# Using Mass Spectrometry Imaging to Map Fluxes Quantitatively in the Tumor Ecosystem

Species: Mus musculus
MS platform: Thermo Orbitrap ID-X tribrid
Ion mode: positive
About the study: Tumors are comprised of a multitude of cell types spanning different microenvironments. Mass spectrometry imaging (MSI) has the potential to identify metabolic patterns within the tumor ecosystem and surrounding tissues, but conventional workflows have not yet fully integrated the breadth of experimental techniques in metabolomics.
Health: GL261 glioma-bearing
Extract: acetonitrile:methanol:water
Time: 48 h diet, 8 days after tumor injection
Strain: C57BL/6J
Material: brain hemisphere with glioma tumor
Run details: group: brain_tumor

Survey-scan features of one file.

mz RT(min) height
269.128 1.01 7.1e4
379.334 1.01 6.5e4
532.398 1.04 7.7e4
377.327 1.04 5.3e4
134.071 1.09 6.0e4
217.107 1.09 3.2e4
127.073 1.12 7.2e4
450.363 1.12 3.7e4
103.955 1.12 2.1e4
90.091 1.12 1.7e4
88.112 1.12 1.7e4
102.128 1.15 5.5e4
839.554 1.15 3.8e4
733.613 1.15 3.6e4
790.538 1.15 2.6e4
790.559 1.15 2.2e4
812.544 1.15 1.7e4
780.552 1.15 1.6e4
796.566 1.15 1.3e4
770.560 1.19 2.4e4
465.333 1.19 2.0e4
744.554 1.19 1.8e4
718.538 1.19 1.2e4
730.575 1.19 1.2e4
748.587 1.19 1.1e4
83.060 1.22 2.6e4
784.665 1.22 2.0e4
158.154 1.22 1.6e4
754.567 1.22 1.2e4
119.060 1.22 1.2e4
794.560 1.25 3.8e4
740.523 1.25 2.5e4
796.585 1.25 2.2e4
702.544 1.25 1.8e4
218.139 1.25 1.7e4
840.555 1.25 1.6e4
81.730 1.25 1.1e4
190.146 1.25 8.2e3
105.045 1.28 3.8e4
778.572 1.28 2.1e4
93.040 1.31 3.0e4
139.112 1.31 2.9e4
124.052 1.31 1.6e4
549.426 1.31 1.5e4
153.066 1.34 3.2e4
116.143 1.34 1.4e4
745.558 1.34 7.6e3
830.569 1.34 6.6e3
203.085 1.37 2.0e4
118.065 1.37 1.5e4
114.066 1.40 5.3e4
816.622 1.40 8.3e3
80.024 1.40 7.4e3
268.144 1.40 7.3e3
87.624 1.40 5.6e3
780.591 1.44 1.1e4
787.674 1.44 7.1e3
789.681 1.47 5.0e3
121.086 1.50 1.3e4
89.060 1.53 5.7e4
152.100 1.53 1.4e4
88.112 1.53 1.4e4
196.126 1.53 1.1e4
118.086 1.53 9.0e3
119.085 1.53 4.7e3
130.159 1.56 2.7e4
793.632 1.56 1.3e4
93.045 1.56 1.2e4
701.559 1.56 7.6e3
117.032 1.56 5.4e3
576.410 1.56 5.2e3
138.091 1.59 3.5e4
106.053 1.59 1.6e4
145.134 1.59 1.2e4
445.288 1.59 6.2e3
322.274 1.59 5.2e3
332.185 1.59 4.7e3
104.037 1.62 4.6e4
102.128 1.62 4.1e4
130.086 1.62 2.9e4
104.071 1.62 1.7e4
88.112 1.62 1.0e4
162.058 1.62 9.8e3
365.207 1.62 6.8e3
111.055 1.62 5.5e3
93.040 1.66 3.4e4
745.606 1.66 1.7e4
152.070 1.66 1.6e4
133.063 1.66 1.5e4
568.340 1.66 1.4e4
121.086 1.66 1.1e4
171.149 1.66 1.0e4
206.153 1.66 8.9e3
304.300 1.66 8.0e3
103.075 1.66 7.2e3
488.358 1.66 4.8e3
432.192 1.66 4.5e3
651.567 1.69 1.7e4
411.379 1.69 1.7e4
705.581 1.69 7.4e3
192.138 1.69 5.0e3
146.980 1.72 4.5e4
427.360 1.72 4.0e4
213.098 1.72 2.3e4
131.118 1.72 8.9e3
138.091 1.75 5.0e4
130.159 1.75 3.8e4
466.329 1.75 2.8e4
464.314 1.75 2.6e4
531.395 1.75 2.4e4
410.376 1.75 2.4e4
406.362 1.75 2.2e4
219.174 1.75 1.9e4
538.418 1.75 1.8e4
409.372 1.75 1.7e4
539.421 1.75 1.6e4
132.056 1.75 1.6e4
426.349 1.75 1.5e4
150.091 1.75 1.3e4
414.389 1.75 1.2e4
118.086 1.75 1.1e4
227.175 1.75 9.5e3
290.269 1.75 9.4e3
152.107 1.75 6.4e3
536.165 1.75 6.2e3
75.010 1.75 5.8e3
509.383 1.78 7.6e4
282.279 1.78 7.1e4
526.293 1.78 6.5e4
665.583 1.78 5.8e4
152.071 1.78 5.6e4
496.329 1.78 5.3e4
348.326 1.78 4.8e4
396.311 1.78 4.4e4
520.340 1.78 4.4e4
480.309 1.78 4.3e4
502.293 1.78 4.3e4
544.340 1.78 4.2e4
529.388 1.78 4.2e4
525.365 1.78 3.9e4
513.397 1.78 3.9e4
100.076 1.78 3.8e4
438.298 1.78 3.2e4
530.391 1.78 2.7e4
408.369 1.78 2.6e4
533.401 1.78 2.2e4
405.359 1.78 2.1e4
485.334 1.78 2.1e4
535.408 1.78 2.1e4
540.425 1.78 2.1e4
404.356 1.78 2.1e4
428.365 1.78 2.0e4
412.382 1.78 2.0e4
483.318 1.78 2.0e4
536.412 1.78 1.9e4
532.398 1.78 1.9e4
422.326 1.78 1.8e4
523.349 1.78 1.7e4
403.352 1.78 1.7e4
116.143 1.78 1.6e4
691.599 1.78 1.6e4
534.405 1.78 1.5e4
88.112 1.78 1.3e4
134.081 1.78 1.3e4
547.350 1.78 1.3e4
505.303 1.78 1.1e4
123.964 1.78 1.0e4
542.431 1.78 1.0e4
125.071 1.78 1.0e4
82.048 1.78 9.4e3
406.354 1.78 7.4e3
386.326 1.78 7.3e3
667.562 1.78 6.7e3
124.076 1.78 6.6e3
508.380 1.81 7.7e4
504.367 1.81 7.6e4
510.387 1.81 6.4e4
454.293 1.81 6.2e4
511.390 1.81 6.2e4
442.353 1.81 5.5e4
512.393 1.81 4.3e4
394.295 1.81 4.3e4
239.139 1.81 4.1e4
315.134 1.81 3.3e4
374.317 1.81 2.9e4
444.368 1.81 2.7e4
108.081 1.81 2.7e4
457.303 1.81 2.5e4
298.274 1.81 2.5e4
482.360 1.81 2.3e4
376.324 1.81 2.3e4
136.110 1.81 2.1e4
526.218 1.81 2.1e4
494.324 1.81 2.0e4
380.338 1.81 2.0e4
378.331 1.81 1.9e4
280.263 1.81 1.6e4
381.341 1.81 1.5e4
379.334 1.81 1.4e4
359.160 1.81 1.3e4
382.344 1.81 1.3e4
74.096 1.81 1.2e4
383.347 1.81 1.1e4
510.355 1.81 9.1e3
400.244 1.81 5.8e3
416.337 1.84 8.1e4
388.306 1.84 7.8e4
414.322 1.84 7.1e4
368.280 1.84 5.3e4
440.337 1.84 4.4e4
96.044 1.84 4.1e4
119.060 1.84 4.1e4
300.199 1.84 3.9e4
456.115 1.84 3.4e4
488.142 1.84 2.6e4
430.347 1.84 2.4e4
120.081 1.84 2.4e4
302.305 1.84 2.2e4
202.180 1.84 2.2e4
470.131 1.84 2.2e4
116.071 1.84 2.0e4
118.065 1.84 1.8e4
421.343 1.84 1.6e4
111.055 1.84 1.4e4
106.053 1.84 1.3e4
128.071 1.84 7.2e3
160.097 1.84 6.5e3
332.243 1.87 8.1e4
173.478 1.87 7.2e4
619.164 1.87 6.9e4
153.064 1.87 6.0e4
170.118 1.87 5.3e4
478.197 1.87 4.8e4
212.092 1.87 4.8e4
154.048 1.87 4.4e4
136.062 1.87 4.3e4
326.217 1.87 4.2e4
583.256 1.87 4.0e4
260.161 1.87 3.6e4
93.045 1.87 2.7e4
188.070 1.87 2.6e4
156.102 1.87 2.5e4
269.161 1.87 2.4e4
482.193 1.87 2.1e4
182.081 1.87 1.8e4
200.092 1.87 1.5e4
332.331 1.87 1.2e4
107.060 1.87 8.9e3
109.076 1.87 7.9e3
79.041 1.90 4.8e4
92.036 1.90 4.4e4
88.022 1.90 3.9e4
361.139 1.90 1.4e4
191.049 1.90 1.0e4
202.107 1.93 7.3e4
255.110 1.93 4.7e4
326.087 1.93 3.2e4
256.113 1.93 2.8e4
253.103 1.93 2.7e4
127.073 1.93 2.4e4
252.100 1.93 2.3e4
130.159 1.93 1.8e4
90.055 1.93 1.6e4
433.129 1.93 4.0e3
184.097 1.96 3.6e4
171.076 1.96 2.3e4
121.086 1.96 8.6e3
74.096 1.96 7.6e3
172.116 1.96 6.6e3
117.032 1.96 6.1e3
87.044 1.96 5.7e3
136.075 1.96 5.3e3
93.034 1.96 5.3e3
108.068 1.96 4.6e3
748.615 1.96 4.6e3
113.060 1.96 4.6e3
140.082 1.96 4.4e3
819.612 1.96 3.7e3
81.044 1.99 5.5e4
242.100 1.99 3.3e4
246.165 1.99 3.2e4
202.104 1.99 1.2e4
242.280 1.99 1.0e4
324.092 1.99 9.7e3
116.143 1.99 8.3e3
750.622 1.99 3.8e3
704.578 1.99 3.4e3
121.966 2.02 1.3e4
90.091 2.02 9.3e3
151.061 2.02 6.9e3
80.037 2.02 5.9e3
365.207 2.02 5.3e3
99.055 2.02 4.9e3
751.545 2.02 4.9e3
75.010 2.02 4.7e3
84.044 2.02 4.6e3
118.122 2.02 4.6e3
131.048 2.02 4.5e3
125.107 2.02 3.9e3
279.093 2.02 3.3e3
126.091 2.02 2.9e3
77.026 2.02 2.8e3
127.073 2.05 2.9e4
106.053 2.05 1.5e4
190.107 2.05 1.2e4
193.143 2.05 1.2e4
89.060 2.05 1.0e4
87.044 2.05 9.6e3
248.175 2.05 9.6e3
95.060 2.05 9.5e3
258.170 2.05 8.4e3
318.135 2.05 7.9e3
114.055 2.05 7.4e3
116.037 2.05 6.4e3
193.133 2.05 5.2e3
235.913 2.05 4.9e3
303.199 2.05 4.0e3
338.341 2.05 3.5e3
790.538 2.05 3.4e3
172.097 2.05 3.0e3
171.076 2.08 6.4e4
304.212 2.08 4.6e4
136.062 2.08 4.0e4
79.041 2.08 3.9e4
86.060 2.08 1.2e4
472.436 2.08 8.4e3
175.108 2.08 7.8e3
112.050 2.08 7.7e3
103.075 2.08 7.4e3
615.458 2.08 7.3e3
165.075 2.08 6.3e3
103.039 2.08 6.0e3
100.112 2.08 5.7e3
252.109 2.08 5.6e3
765.526 2.08 4.8e3
103.955 2.08 3.9e3
137.071 2.08 3.8e3
107.070 2.08 3.4e3
484.119 2.08 3.3e3
203.128 2.11 1.0e4
530.442 2.11 1.0e4
199.180 2.11 6.8e3
210.134 2.11 5.3e3
839.553 2.11 5.0e3
144.102 2.11 3.8e3
304.204 2.11 3.6e3
169.086 2.11 3.5e3
74.060 2.11 3.2e3
129.102 2.11 3.1e3
212.092 2.14 5.5e4
247.167 2.14 1.0e4
123.080 2.14 7.7e3
116.070 2.14 7.3e3
658.238 2.14 4.8e3
85.028 2.14 4.6e3
725.531 2.14 4.6e3
318.273 2.14 4.2e3
187.058 2.14 4.0e3
730.575 2.14 3.2e3
219.174 2.17 3.1e4
130.159 2.17 2.6e4
106.053 2.17 1.7e4
86.060 2.17 1.6e4
302.196 2.17 1.3e4
118.086 2.17 1.3e4
190.107 2.17 1.2e4
301.118 2.17 9.5e3
144.066 2.17 8.8e3
187.096 2.17 8.7e3
205.118 2.17 8.0e3
108.068 2.17 5.7e3
371.315 2.17 5.6e3
444.332 2.17 5.4e3
100.112 2.17 4.8e3
817.606 2.17 4.2e3
223.035 2.17 4.2e3
313.175 2.17 3.9e3
255.113 2.17 3.9e3
740.178 2.17 3.7e3
119.070 2.17 3.5e3
512.415 2.17 3.4e3
172.080 2.17 3.4e3
766.537 2.17 3.2e3
751.625 2.17 3.2e3
105.070 2.17 3.2e3
620.436 2.17 3.1e3
652.571 2.17 3.1e3
136.062 2.20 4.9e4
114.055 2.20 1.9e4
283.129 2.20 8.0e3
83.060 2.20 7.8e3
90.021 2.20 7.3e3
132.102 2.20 7.2e3
242.113 2.20 6.7e3
93.034 2.20 4.6e3
163.133 2.20 3.9e3
180.032 2.20 3.1e3
88.112 2.23 1.0e4
233.113 2.23 9.4e3
103.075 2.23 7.2e3
